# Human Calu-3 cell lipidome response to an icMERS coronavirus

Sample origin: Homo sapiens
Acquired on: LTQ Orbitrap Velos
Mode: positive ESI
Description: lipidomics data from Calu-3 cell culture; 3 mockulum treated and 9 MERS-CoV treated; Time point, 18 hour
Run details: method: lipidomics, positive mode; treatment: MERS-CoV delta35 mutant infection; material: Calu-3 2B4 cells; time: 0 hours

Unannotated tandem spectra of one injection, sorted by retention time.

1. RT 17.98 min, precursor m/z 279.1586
strong (>30%): 204.9960 261.2543
medium (5-30%): 148.9614 251.2084 243.0294 219.1728 167.0355 262.2082 223.1861 195.2444

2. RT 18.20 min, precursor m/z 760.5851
strong (>30%): 183.9669
medium (5-30%): 743.5488 505.2157 504.1348 431.1605 281.0940 429.1938 669.3331 697.3166 503.1452

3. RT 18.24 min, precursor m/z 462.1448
strong (>30%): 445.2293 444.4383
medium (5-30%): 336.2536 402.4900 377.9688 417.2490 404.2945 399.3936
weak (<5%): 303.2133 163.0265

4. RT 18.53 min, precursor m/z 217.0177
strong (>30%): 199.1656 173.0045 155.0946 157.0573
medium (5-30%): 161.0251 175.1266 133.1559 111.0874 176.0402 200.0591

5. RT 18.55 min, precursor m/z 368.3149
strong (>30%): 350.2591 105.9969
medium (5-30%): 307.1485 351.3279 87.9784 308.2906 325.1558 309.2845 353.3934 313.1538

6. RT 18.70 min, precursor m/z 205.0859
strong (>30%): 149.0298 163.0246 163.9070 135.0471
medium (5-30%): 146.9603 73.0665 145.0986 187.9268 83.0874 109.0195

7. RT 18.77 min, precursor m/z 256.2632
strong (>30%): 238.2259 239.1603
medium (5-30%): 196.0789 247.2193 220.1924 210.2062 214.0200 128.1381 155.1856 173.0487

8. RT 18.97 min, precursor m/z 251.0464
strong (>30%): 233.1012
medium (5-30%): 174.9727 215.1151 209.0538 109.0573 99.0569 207.1149 149.0221 123.0720 167.1849

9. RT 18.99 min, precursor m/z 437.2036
strong (>30%): 419.4079
medium (5-30%): 392.2545 324.9974 377.3070 420.3857 401.3431 391.3943 363.2958 307.2736 383.3680

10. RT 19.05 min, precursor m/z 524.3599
strong (>30%): 184.0730
medium (5-30%): 185.0766 186.0774

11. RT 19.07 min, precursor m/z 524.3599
strong (>30%): 183.9728 506.3584
medium (5-30%): 184.9736 186.0489
weak (<5%): 507.2964

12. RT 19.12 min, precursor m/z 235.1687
strong (>30%): 217.1867 235.1659 193.1406 179.1400 165.1492
medium (5-30%): 151.1141 189.1791 207.2465 149.0995 123.0949

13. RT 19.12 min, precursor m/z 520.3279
strong (>30%): 461.2531 363.1711 419.2339 104.1066
medium (5-30%): 475.2964 460.2515 105.1097 307.1109
weak (<5%): 184.0728 146.9819

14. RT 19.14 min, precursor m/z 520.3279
strong (>30%): 475.2698
medium (5-30%): 419.2033 461.3434
weak (<5%): 503.2887

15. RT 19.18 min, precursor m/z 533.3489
strong (>30%): 392.3734 515.5912 516.4670
medium (5-30%): 473.4706 475.3780 487.3597 477.3791 524.7534 478.3133 427.2493

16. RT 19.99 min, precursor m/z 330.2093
strong (>30%): 312.2754 313.3221 270.2462 141.1704 253.1662 287.0006
medium (5-30%): 85.0935 252.2542 227.1073 129.0204

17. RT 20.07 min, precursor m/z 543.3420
strong (>30%): 485.4367
medium (5-30%): 534.8265 525.4738 535.5483 526.5406 431.3898 458.2250 498.8225 215.0738 508.2876

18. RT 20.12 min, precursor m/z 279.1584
strong (>30%): 205.0240 261.2740 148.9729
medium (5-30%): 167.1070 203.8456 181.1763 237.2123 262.1795 207.1833 264.1752

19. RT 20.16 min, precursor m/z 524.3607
strong (>30%): 506.4308
medium (5-30%): 463.3560 184.0429 507.4369 464.3387 185.0643
weak (<5%): 339.3141

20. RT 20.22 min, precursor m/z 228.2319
strong (>30%): 210.1517 211.1448 193.1360 128.0517 168.0424
medium (5-30%): 102.1114 110.0748 182.0861 201.0964 130.0292

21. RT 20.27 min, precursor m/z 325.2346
strong (>30%): 298.3081 307.3336
medium (5-30%): 308.2535 284.1756 123.1010 151.1672 137.0827 265.1028 265.9439 266.7499

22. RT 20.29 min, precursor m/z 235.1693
strong (>30%): 217.1603 193.0417 179.1363
medium (5-30%): 151.1374 165.1241 137.0657 218.1102 123.1480 128.9438 189.1672

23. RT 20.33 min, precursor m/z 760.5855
strong (>30%): 183.9759
medium (5-30%): 743.6359 281.0729 505.1695 606.6909 431.1627 283.0515 503.2408 429.0633
weak (<5%): 675.3180

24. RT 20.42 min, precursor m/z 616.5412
strong (>30%): 616.5491 504.4774 503.4891
medium (5-30%): 477.5282 502.5592 476.4901 599.5542 461.5204 505.4467 572.2865

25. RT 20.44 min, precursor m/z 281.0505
strong (>30%): 263.2578 264.2408 246.2055
medium (5-30%): 245.1815 235.1908 221.2242 197.0660 179.1687 183.2054 123.0714

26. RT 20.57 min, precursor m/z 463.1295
strong (>30%): 445.2972 446.2140
medium (5-30%): 403.2950 420.3333 255.2389 193.0033 407.3752 454.8950 419.2652 303.1361

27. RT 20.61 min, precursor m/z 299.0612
strong (>30%): 216.2151 157.8979

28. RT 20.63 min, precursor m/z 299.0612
strong (>30%): 281.2898 267.2873 282.2909
medium (5-30%): 253.1944 283.1553 243.2605 263.2448 285.2605 177.1989 201.0248

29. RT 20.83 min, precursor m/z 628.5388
strong (>30%): 583.5164
medium (5-30%): 460.4119 628.5378

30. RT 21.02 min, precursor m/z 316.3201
strong (>30%): 316.3201
weak (<5%): 106.0859

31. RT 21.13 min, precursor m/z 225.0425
strong (>30%): 166.9570
medium (5-30%): 209.0283 105.0330 184.8888 151.1231 108.9040 184.9667
weak (<5%): 168.1386 123.1166 200.1234

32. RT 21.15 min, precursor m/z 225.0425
strong (>30%): 207.0679
medium (5-30%): 209.0243 189.0406 208.0661 179.1010 196.9684 183.0688 165.0964 166.9811 193.1137

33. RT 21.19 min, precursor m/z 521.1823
strong (>30%): 503.4811 476.4069 475.2015 504.3416
medium (5-30%): 421.3798 311.1623 463.4582 436.7150 349.4121 461.5064

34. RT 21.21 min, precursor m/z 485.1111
strong (>30%): 103.9916 467.3993 133.0945 466.4051 105.0812 422.3777 440.4426 439.3276 468.5155 335.3251

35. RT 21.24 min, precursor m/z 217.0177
strong (>30%): 173.0952 155.1163 157.0376 199.0590
medium (5-30%): 158.0479 161.1350 176.1015 129.9809 199.8494 129.0702

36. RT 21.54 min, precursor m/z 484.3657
strong (>30%): 423.2613 466.4460 467.4521 104.1275
medium (5-30%): 421.4903 424.3712 105.0256 167.9154 422.2827 449.3390

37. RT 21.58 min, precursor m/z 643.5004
strong (>30%): 643.5007 531.3754 445.3152
medium (5-30%): 557.4400 489.3781 377.2528
weak (<5%): 475.3142 501.3785 378.2597

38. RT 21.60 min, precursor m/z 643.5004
strong (>30%): 531.4187
medium (5-30%): 557.5010 445.3894 482.3309
weak (<5%): 378.3633 489.4415 475.3391 583.3792 625.5322 501.5810

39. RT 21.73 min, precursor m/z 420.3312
strong (>30%): 403.2843 171.0738 266.2895 420.3324
weak (<5%): 267.2724

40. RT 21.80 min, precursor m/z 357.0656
strong (>30%): 357.0669 287.0066 268.9966
medium (5-30%): 285.0097 296.2947 286.0091 266.9990 267.9983 296.0902
weak (<5%): 113.9753

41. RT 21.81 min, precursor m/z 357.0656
strong (>30%): 268.9796 339.3590
medium (5-30%): 296.3370 268.0591 283.1630 287.0137 340.4101 267.1616 315.1050 271.1339

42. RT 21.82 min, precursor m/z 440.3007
strong (>30%): 268.2907 440.3031 266.2841 422.2930 286.3011 267.2874
medium (5-30%): 284.2943 366.2660 285.2977 155.0104

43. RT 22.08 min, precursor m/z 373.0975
strong (>30%): 357.0668 283.2631 287.0062 268.9956
medium (5-30%): 285.0110 284.2658 286.0093 266.9974 246.9621 128.9532

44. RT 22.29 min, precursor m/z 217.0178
strong (>30%): 155.0705 173.0604 157.1243 199.0442
medium (5-30%): 161.1334 175.1462 189.1188 110.9577 129.0609 135.0351

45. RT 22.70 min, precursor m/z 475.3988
strong (>30%): 475.3984 363.2735
medium (5-30%): 321.2755 209.1507 460.3751
weak (<5%): 403.3538 291.2291 140.1068

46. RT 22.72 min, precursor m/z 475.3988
strong (>30%): 363.3019
medium (5-30%): 321.3044 460.4655 364.3877 419.3389 461.4362 457.3860 403.4239
weak (<5%): 376.3366 322.3671

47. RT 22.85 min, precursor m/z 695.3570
strong (>30%): 677.6553 678.6342 637.4008 571.4930 635.3164 597.5759
medium (5-30%): 411.1895 607.6490 610.5643 643.6926

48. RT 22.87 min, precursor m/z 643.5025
strong (>30%): 531.4052 557.5202 490.4494
medium (5-30%): 460.4388 613.5568 587.5635 378.3520 475.3786 615.6621 445.4479

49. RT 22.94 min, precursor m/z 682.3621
strong (>30%): 581.2421 637.3052
medium (5-30%): 525.1796
weak (<5%): 393.0807

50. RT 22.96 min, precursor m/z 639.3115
strong (>30%): 583.2475
medium (5-30%): 527.1854 582.2446 639.3116 526.1832 394.0890 395.0905
weak (<5%): 393.0868 337.0258

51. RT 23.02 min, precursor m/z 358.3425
strong (>30%): 341.3643 340.2803 313.2498 316.2392
medium (5-30%): 302.2777 298.2217 323.2268 172.0715 303.0916 295.2122

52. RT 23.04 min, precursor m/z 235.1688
strong (>30%): 217.2213 179.1094 192.9716
medium (5-30%): 177.0326 189.1983 136.9773 151.0971 161.1573 218.0139 149.1002

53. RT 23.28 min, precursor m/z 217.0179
strong (>30%): 155.0851 173.1366 199.0986 157.1265
medium (5-30%): 217.0190 175.2200 119.0628 134.9801 158.1280 132.9995

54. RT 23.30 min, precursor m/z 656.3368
strong (>30%): 639.5836 597.4020 611.5887
medium (5-30%): 638.7615 377.1035 571.2125 638.1006 621.6869 577.4001 505.3199

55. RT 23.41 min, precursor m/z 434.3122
strong (>30%): 280.2996 98.9837 184.0728
medium (5-30%): 210.9498 124.9996 273.1488 128.9538 281.3013 119.0856 166.0301

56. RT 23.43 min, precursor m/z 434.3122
strong (>30%): 417.3293 416.2405 322.9285 280.2886
medium (5-30%): 376.2347 320.8943 324.9342 329.3031 316.0977 375.3229

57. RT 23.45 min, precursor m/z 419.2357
strong (>30%): 297.2022 221.1361 117.0062
medium (5-30%): 401.3158 363.2473 193.1076 219.1363 345.2063
weak (<5%): 402.3132

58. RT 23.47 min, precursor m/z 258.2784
strong (>30%): 258.2823
medium (5-30%): 240.1936 241.1463
weak (<5%): 231.1578 215.1553 217.2562 216.2384 202.1497 198.9387 142.0779

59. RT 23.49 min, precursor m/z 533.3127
strong (>30%): 515.6808 525.1259 475.3909 473.3776 487.4602
medium (5-30%): 506.8219 448.1418 488.6830 476.3141 516.5641

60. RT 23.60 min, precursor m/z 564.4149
strong (>30%): 480.4669 508.4347
medium (5-30%): 481.4945 547.4730 509.4100 546.4685
weak (<5%): 424.3752 504.4666

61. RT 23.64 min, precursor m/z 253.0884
strong (>30%): 235.2186 210.9943
medium (5-30%): 193.0176 194.9987 217.0991 59.0589 111.1263 207.1690 154.9771 168.9357

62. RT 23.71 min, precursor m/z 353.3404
strong (>30%): 151.0568 109.0268 193.1668 123.0607 317.3445 335.3282 191.1026 165.1181 137.0404 95.0322

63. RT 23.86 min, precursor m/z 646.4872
strong (>30%): 534.4228
medium (5-30%): 599.6142 631.6047 541.5723 492.4341 628.6014 542.9010 535.4052
weak (<5%): 600.8506 560.5591

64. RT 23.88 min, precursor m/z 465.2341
strong (>30%): 447.4107
medium (5-30%): 448.4490 391.3915 405.4240 433.4056 429.4797 384.2102 293.3287 446.4824 403.4426

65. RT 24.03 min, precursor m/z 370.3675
strong (>30%): 355.1095 370.3709 329.0102
medium (5-30%): 353.3063 310.3652 106.0633 194.9851
weak (<5%): 327.2426 217.1727 295.0602

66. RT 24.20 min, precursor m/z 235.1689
strong (>30%): 217.1232 192.9761 179.1671
medium (5-30%): 207.1542 165.1466 174.9313 218.2301 123.0481 137.1057 178.2168

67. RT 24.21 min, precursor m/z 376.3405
strong (>30%): 113.0593 128.9533 302.2089 131.0699 358.2473 293.1844 203.0228 152.0085 152.8055 227.7706

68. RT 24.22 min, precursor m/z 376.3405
strong (>30%): 376.3423
medium (5-30%): 130.9853 358.3634
weak (<5%): 359.3913 113.0651 316.3056 302.2914 331.2966 83.1069 321.2542

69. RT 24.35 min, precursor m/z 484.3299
strong (>30%): 466.3546
medium (5-30%): 343.3145 467.5007
weak (<5%): 342.3560 341.3506 464.3504

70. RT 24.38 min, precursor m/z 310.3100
strong (>30%): 310.3146
medium (5-30%): 292.2596 293.2581 226.2152 250.2109 233.1137
weak (<5%): 280.3453 109.1219 269.0860 235.1828

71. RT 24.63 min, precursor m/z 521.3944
strong (>30%): 461.1657 503.4106 504.3556 463.3635
medium (5-30%): 485.5397 462.2954 283.3074 447.3573 391.3967 433.4373

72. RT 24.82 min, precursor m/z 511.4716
strong (>30%): 493.5637 494.5088 453.3817
medium (5-30%): 466.4410 503.0628 478.3257 452.2073 467.4319 397.3560 439.3087

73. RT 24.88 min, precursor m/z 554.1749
strong (>30%): 537.5715 536.4844
medium (5-30%): 371.1901 496.3391 519.4711 543.7181 297.9840 494.2893 509.5841 469.3857

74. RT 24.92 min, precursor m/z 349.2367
strong (>30%): 331.3564 247.1496 233.1313 191.1497 148.9431 265.2083
medium (5-30%): 251.2863 307.2820 289.2523 291.2376

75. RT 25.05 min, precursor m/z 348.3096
strong (>30%): 331.2737 230.1612 285.2170 302.8999 304.2683 151.1256 288.2206 319.3332
medium (5-30%): 267.1726 290.0738

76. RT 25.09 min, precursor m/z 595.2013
strong (>30%): 577.4573 535.6553 510.3362
medium (5-30%): 339.2504 493.4397 317.2359 578.6064 531.4396 537.2826 496.5223

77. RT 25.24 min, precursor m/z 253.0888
strong (>30%): 235.1582 211.0100 192.9910
medium (5-30%): 207.2338 217.1266 196.2447 197.1111 123.1314 168.9769 236.1386

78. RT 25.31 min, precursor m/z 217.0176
strong (>30%): 155.1104 199.1233 173.0611 157.1264
medium (5-30%): 158.0764 176.1486 174.1039 170.1606 189.0795 111.0473

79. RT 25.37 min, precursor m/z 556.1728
strong (>30%): 538.4747 539.5017
medium (5-30%): 547.7645 513.2361 496.2925 537.7422 511.4751 471.2976 498.6656 471.9973

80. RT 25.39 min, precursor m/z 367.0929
strong (>30%): 349.3812 309.0768
medium (5-30%): 307.2303 311.3270 340.2068 123.0405 331.2860 193.2040 191.2116 111.1307

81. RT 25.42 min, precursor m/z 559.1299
strong (>30%): 541.4438 542.4464 501.5122
medium (5-30%): 515.1190 483.3663 474.1760 499.4214 459.3357 437.1535 461.5131

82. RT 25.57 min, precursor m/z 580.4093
strong (>30%): 496.3133
medium (5-30%): 562.4216 497.3631 524.4201 563.4892 525.2811
weak (<5%): 522.1760 517.5673

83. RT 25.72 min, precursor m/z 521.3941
strong (>30%): 503.5144 504.4089
medium (5-30%): 485.2958 437.1268 512.9965 463.2004 486.2615 459.3591 164.9255 461.2049

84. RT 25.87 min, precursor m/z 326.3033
strong (>30%): 326.3016 298.3099 308.2438
medium (5-30%): 250.9930 309.1957 267.2010 88.1006 175.0175
weak (<5%): 271.2867 266.0693

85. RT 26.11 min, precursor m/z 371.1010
strong (>30%): 195.0359 355.0697
medium (5-30%): 285.0092 116.9680 329.0066 310.3103 266.9984 310.9962 268.9492
weak (<5%): 353.0425

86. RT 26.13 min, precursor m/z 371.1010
strong (>30%): 355.0841
medium (5-30%): 329.0832 353.2593 259.2397 354.3134
weak (<5%): 195.0305 268.2577

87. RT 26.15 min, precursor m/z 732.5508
strong (>30%): 184.0116
medium (5-30%): 715.6730 714.5286 672.6386
weak (<5%): 647.1561 614.7652 697.8378 619.5305 724.5955 592.4241

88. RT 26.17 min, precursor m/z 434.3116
strong (>30%): 416.3010 322.9905 417.3802 321.0630 374.3263 389.3660
medium (5-30%): 324.9552 376.2481 324.0091 349.0747

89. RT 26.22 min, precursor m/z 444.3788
strong (>30%): 427.3176 429.1919 426.3240 381.3710 399.3433
medium (5-30%): 384.3854 323.1881 177.0022 359.0832 360.0175

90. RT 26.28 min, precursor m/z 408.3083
strong (>30%): 250.1509 221.1389 362.3423 363.2744 266.1646 327.2286 406.2900 390.3766 249.1258
medium (5-30%): 222.1474

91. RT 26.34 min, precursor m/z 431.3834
strong (>30%): 98.9838 312.2974 431.3883
medium (5-30%): 208.9531 311.2948 210.9499 128.9537 343.0149
weak (<5%): 164.9193 386.9945

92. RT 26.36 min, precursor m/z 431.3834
strong (>30%): 244.0515
medium (5-30%): 173.0282 320.9520 228.1556 312.3208 209.1034 163.0627 318.8873 413.3090 386.2157

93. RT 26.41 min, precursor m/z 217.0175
strong (>30%): 173.0445 155.0382 199.0304 157.0627 175.0282
medium (5-30%): 89.0048 111.0861 175.8475 132.9165 114.9542

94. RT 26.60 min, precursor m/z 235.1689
strong (>30%): 217.1269 193.0464 179.1675
medium (5-30%): 218.0795 177.1209 131.0812 175.1436 207.1671 176.2230 180.0053

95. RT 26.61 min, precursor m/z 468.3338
strong (>30%): 296.3218 468.3346 450.3241 314.3318 294.3150 295.3180
medium (5-30%): 312.3255 394.2983 313.3286 155.0099

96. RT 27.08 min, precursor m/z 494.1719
strong (>30%): 476.4431 475.4921
medium (5-30%): 477.4316 409.1703 436.3859 458.4773 449.4887 437.3299 434.3176 448.4372

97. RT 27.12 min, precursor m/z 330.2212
strong (>30%): 312.3263 128.9532 270.2434
medium (5-30%): 98.9831 234.7340 244.7756 123.1656 277.2457 182.0459

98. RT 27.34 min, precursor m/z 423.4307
strong (>30%): 140.0436 405.4499
medium (5-30%): 349.3344 406.3600 363.3480 141.0182 387.3817
weak (<5%): 414.9661 378.2650 301.2641

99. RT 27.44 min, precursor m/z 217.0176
strong (>30%): 199.0474 155.0215 157.0808 173.0797
medium (5-30%): 175.0302 161.0858 157.9666 176.1658 171.1031 189.1125

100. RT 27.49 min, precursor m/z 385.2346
strong (>30%): 324.3242 367.3337
medium (5-30%): 325.2391 368.2087 255.1249 327.2262 217.1248 281.2357 263.2204 163.1198
